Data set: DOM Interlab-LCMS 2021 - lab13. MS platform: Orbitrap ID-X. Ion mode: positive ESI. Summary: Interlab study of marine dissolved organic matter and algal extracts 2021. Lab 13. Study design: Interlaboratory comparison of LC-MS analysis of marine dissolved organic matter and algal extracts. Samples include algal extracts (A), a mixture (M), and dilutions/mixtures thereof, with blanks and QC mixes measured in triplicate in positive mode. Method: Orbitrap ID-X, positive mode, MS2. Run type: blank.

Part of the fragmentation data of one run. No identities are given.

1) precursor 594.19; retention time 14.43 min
[
594.19(55)
355.72(3)
338.68(11)
337.69(4)
328.67(9)
327.66(36)
311.62(21)
310.62(100)
309.63(40)
299.60(4)
282.56(12)
281.57(6)
227.43(4)
173.54(9)
]

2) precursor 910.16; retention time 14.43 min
[
842.33(15)
432.52(20)
431.51(22)
430.51(15)
360.38(14)
359.38(13)
357.42(23)
355.42(19)
299.36(17)
241.33(13)
239.33(15)
225.27(15)
173.55(31)
173.54(100)
]

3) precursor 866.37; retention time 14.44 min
[
866.37(100)
824.57(7)
610.88(16)
609.87(21)
584.83(19)
583.83(37)
484.80(8)
337.01(10)
313.16(8)
263.17(7)
246.24(8)
173.55(15)
173.54(33)
157.27(8)
]

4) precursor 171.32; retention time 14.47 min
[
171.32(100)
154.00(4)
130.29(15)
130.22(7)
92.64(5)
89.16(55)
83.17(12)
74.50(4)
72.12(77)
71.94(4)
55.11(29)
]

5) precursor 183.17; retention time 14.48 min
[
173.54(17)
165.65(5)
155.14(12)
142.12(67)
142.10(9)
135.22(5)
132.10(6)
119.09(100)
114.08(53)
101.06(24)
73.01(7)
59.99(29)
57.00(10)
53.47(5)
]

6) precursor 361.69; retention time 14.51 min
[
262.18(5)
244.98(6)
238.49(5)
173.54(42)
117.21(7)
112.37(5)
90.87(5)
90.82(5)
85.19(49)
71.16(100)
67.96(5)
]

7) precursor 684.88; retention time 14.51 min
[
684.88(21)
430.52(32)
429.51(100)
360.39(34)
359.38(92)
356.42(17)
355.42(44)
299.36(21)
297.57(27)
239.33(45)
225.27(25)
173.55(30)
173.54(29)
114.19(29)
]

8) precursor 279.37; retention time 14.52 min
[
279.51(1)
279.49(4)
279.37(100)
220.28(1)
219.27(44)
201.25(1)
178.07(1)
173.55(3)
173.54(11)
167.26(1)
166.25(2)
]

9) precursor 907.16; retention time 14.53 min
[
841.33(47)
840.33(100)
583.83(29)
431.51(31)
430.52(28)
429.51(43)
360.38(24)
359.38(48)
356.42(30)
355.42(59)
299.36(31)
239.33(23)
221.30(24)
173.54(78)
]

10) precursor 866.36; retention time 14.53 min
[
866.37(100)
842.47(7)
610.87(17)
609.87(16)
584.84(11)
583.83(46)
329.35(9)
279.05(7)
267.19(9)
173.54(12)
146.86(7)
146.85(11)
146.84(9)
146.84(6)
]

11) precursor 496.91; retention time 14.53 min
[
496.91(6)
479.87(6)
284.46(15)
283.46(100)
239.39(5)
221.36(2)
195.32(4)
177.29(14)
173.54(9)
134.22(2)
133.22(50)
130.22(5)
90.15(2)
89.15(60)
]

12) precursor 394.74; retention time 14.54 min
[
377.70(4)
196.32(6)
195.32(100)
183.36(2)
177.29(6)
173.54(9)
151.25(6)
133.22(27)
130.22(2)
107.18(4)
90.15(2)
89.15(44)
85.90(1)
71.16(2)
]

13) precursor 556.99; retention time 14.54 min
[
556.99(22)
372.60(20)
371.60(82)
327.53(8)
315.29(4)
283.46(5)
221.36(4)
177.29(28)
173.54(6)
146.85(4)
134.22(5)
133.22(88)
130.22(5)
89.15(100)
]

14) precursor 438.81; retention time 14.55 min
[
422.78(1)
421.77(6)
240.39(8)
239.39(100)
195.32(4)
177.29(7)
173.55(1)
173.54(2)
151.25(4)
134.22(2)
133.22(39)
130.22(5)
90.15(2)
89.15(49)
]

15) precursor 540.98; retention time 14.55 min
[
540.98(11)
523.94(4)
328.53(19)
327.53(100)
283.46(3)
239.39(6)
178.29(4)
177.29(21)
173.54(4)
146.86(3)
134.22(6)
133.22(82)
130.22(4)
89.15(97)
]

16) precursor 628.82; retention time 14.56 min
[
445.56(13)
429.51(14)
372.47(22)
371.47(71)
359.38(23)
356.42(30)
355.42(100)
299.36(41)
297.38(9)
285.29(38)
225.27(17)
223.28(47)
114.19(32)
91.15(8)
]

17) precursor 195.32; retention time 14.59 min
[
195.34(8)
195.32(14)
177.29(8)
173.55(10)
173.54(43)
164.61(7)
154.28(12)
151.25(8)
146.93(6)
136.18(9)
133.22(22)
130.21(15)
120.85(7)
89.15(100)
]

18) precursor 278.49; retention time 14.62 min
[
278.52(3)
278.49(48)
272.05(3)
219.27(100)
201.25(24)
173.54(8)
166.25(52)
162.98(3)
151.21(23)
146.85(3)
108.04(3)
86.75(3)
76.86(3)
74.15(3)
]

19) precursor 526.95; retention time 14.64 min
[
526.95(15)
509.91(4)
328.53(21)
327.53(100)
283.46(7)
239.39(4)
221.36(4)
177.29(25)
173.54(12)
134.22(5)
133.22(77)
130.22(8)
90.15(4)
89.15(74)
]

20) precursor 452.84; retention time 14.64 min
[
435.80(4)
240.39(8)
239.39(100)
197.39(2)
195.32(4)
177.29(7)
173.54(3)
155.22(1)
151.25(4)
145.27(1)
134.22(3)
133.22(40)
107.18(1)
89.15(51)
]

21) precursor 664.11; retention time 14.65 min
[
664.11(48)
609.00(25)
607.99(46)
552.88(20)
551.88(64)
496.76(32)
495.76(100)
440.64(9)
439.64(48)
384.53(7)
383.52(15)
283.54(6)
173.55(23)
173.54(32)
]

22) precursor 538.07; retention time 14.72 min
[
538.07(25)
300.61(7)
299.60(31)
283.56(21)
282.56(100)
281.57(33)
173.54(6)
]

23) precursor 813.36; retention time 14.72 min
[
553.05(31)
552.05(41)
540.83(8)
539.82(13)
465.71(3)
331.61(3)
314.59(29)
313.58(100)
239.47(9)
173.55(9)
173.53(3)
109.21(4)
97.20(2)
95.18(5)
]

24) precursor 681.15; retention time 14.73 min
[
665.12(51)
664.11(79)
663.34(4)
609.00(31)
607.99(60)
552.88(28)
551.88(63)
496.76(39)
495.76(100)
440.64(10)
439.64(32)
383.52(7)
355.81(3)
173.54(10)
]

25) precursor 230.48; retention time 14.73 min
[
230.48(100)
173.54(10)
143.49(6)
133.68(7)
132.02(6)
129.12(6)
122.09(15)
116.45(6)
107.01(6)
62.12(10)
61.00(7)
60.94(7)
58.12(70)
57.13(7)
]

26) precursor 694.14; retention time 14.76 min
[
694.21(6)
694.14(100)
664.11(22)
607.99(12)
551.88(17)
505.85(12)
495.76(20)
439.64(8)
311.60(7)
309.59(7)
233.41(7)
173.55(11)
173.54(12)
117.21(8)
]

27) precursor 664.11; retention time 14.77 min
[
664.11(44)
609.00(25)
607.99(53)
552.88(21)
551.88(49)
496.76(34)
495.76(100)
440.64(13)
439.64(55)
384.52(4)
383.52(18)
327.40(5)
227.43(5)
173.54(7)
]

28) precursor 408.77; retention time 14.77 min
[
391.73(4)
381.31(3)
295.09(2)
197.39(5)
196.32(8)
195.32(100)
177.29(5)
173.54(7)
151.25(6)
137.31(2)
133.22(32)
107.18(4)
89.15(46)
71.16(3)
]

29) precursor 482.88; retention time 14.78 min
[
482.88(6)
466.84(3)
465.84(5)
284.46(14)
283.46(100)
239.39(3)
195.32(5)
177.29(19)
173.54(7)
134.22(4)
133.22(61)
130.22(6)
90.15(2)
89.15(71)
]

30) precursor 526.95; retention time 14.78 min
[
526.95(15)
510.92(3)
509.91(5)
328.53(19)
327.53(100)
283.46(3)
239.39(3)
177.29(19)
173.55(3)
173.54(5)
134.22(5)
133.22(73)
90.15(4)
89.15(77)
]
